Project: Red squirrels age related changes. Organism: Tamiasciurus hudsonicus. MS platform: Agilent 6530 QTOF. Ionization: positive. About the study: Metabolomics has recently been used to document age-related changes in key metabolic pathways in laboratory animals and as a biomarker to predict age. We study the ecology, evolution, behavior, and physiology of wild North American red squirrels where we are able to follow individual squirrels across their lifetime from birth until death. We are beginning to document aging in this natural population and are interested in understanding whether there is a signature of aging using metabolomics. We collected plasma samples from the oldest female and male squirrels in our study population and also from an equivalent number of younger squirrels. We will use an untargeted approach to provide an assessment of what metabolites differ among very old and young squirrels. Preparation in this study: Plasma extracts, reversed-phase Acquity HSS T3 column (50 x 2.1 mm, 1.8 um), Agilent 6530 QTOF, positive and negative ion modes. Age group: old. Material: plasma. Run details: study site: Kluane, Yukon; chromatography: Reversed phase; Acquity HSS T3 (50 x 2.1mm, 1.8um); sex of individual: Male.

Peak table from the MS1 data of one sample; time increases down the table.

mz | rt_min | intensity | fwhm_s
559.299 | 22.01 | 2.6e3 | 4
810.975 | 22.02 | 5.1e3 | 3
560.298 | 22.02 | 3.6e3 | 4
551.312 | 22.03 | 1.0e4 | 3
997.627 | 22.03 | 5.4e3 | 3
813.985 | 22.03 | 4.3e3 | 3
500.277 | 22.04 | 1.2e4 | 4
382.273 | 22.04 | 1.1e4 | 5
260.638 | 22.04 | 6.1e3 | 3
300.634 | 22.04 | 4.9e3 | 4
361.238 | 22.05 | 3.8e3 | 5
258.625 | 22.05 | 3.8e3 | 3
590.324 | 22.06 | 1.1e4 | 3
524.282 | 22.06 | 7.6e3 | 3
585.343 | 22.06 | 6.4e3 | 4
454.332 | 22.06 | 6.2e3 | 4
385.293 | 22.06 | 1.3e4 | 5
270.625 | 22.06 | 3.7e3 | 3
476.313 | 22.06 | 3.3e3 | 3
607.326 | 22.06 | 3.1e3 | 3
527.304 | 22.07 | 3.2e3 | 4
126.983 | 22.07 | 2.7e3 | 12
409.306 | 22.08 | 2.7e3 | 3
487.310 | 22.08 | 2.7e3 | 3
143.959 | 22.09 | 1.6e4 | 14
184.985 | 22.09 | 1.3e4 | 7
257.212 | 22.09 | 9.6e3 | 3
424.364 | 22.09 | 7.7e3 | 5
145.954 | 22.09 | 6.3e3 | 14
253.182 | 22.09 | 6.3e3 | 3
416.373 | 22.09 | 6.0e3 | 3
99.970 | 22.09 | 5.8e3 | 14
275.163 | 22.09 | 5.6e3 | 2
493.316 | 22.09 | 5.2e3 | 4
140.994 | 22.09 | 4.7e3 | 14
116.986 | 22.09 | 3.3e3 | 6
489.321 | 22.09 | 3.1e3 | 4
281.246 | 22.10 | 1.2e4 | 3
299.258 | 22.10 | 6.8e3 | 2
451.361 | 22.10 | 6.4e3 | 3
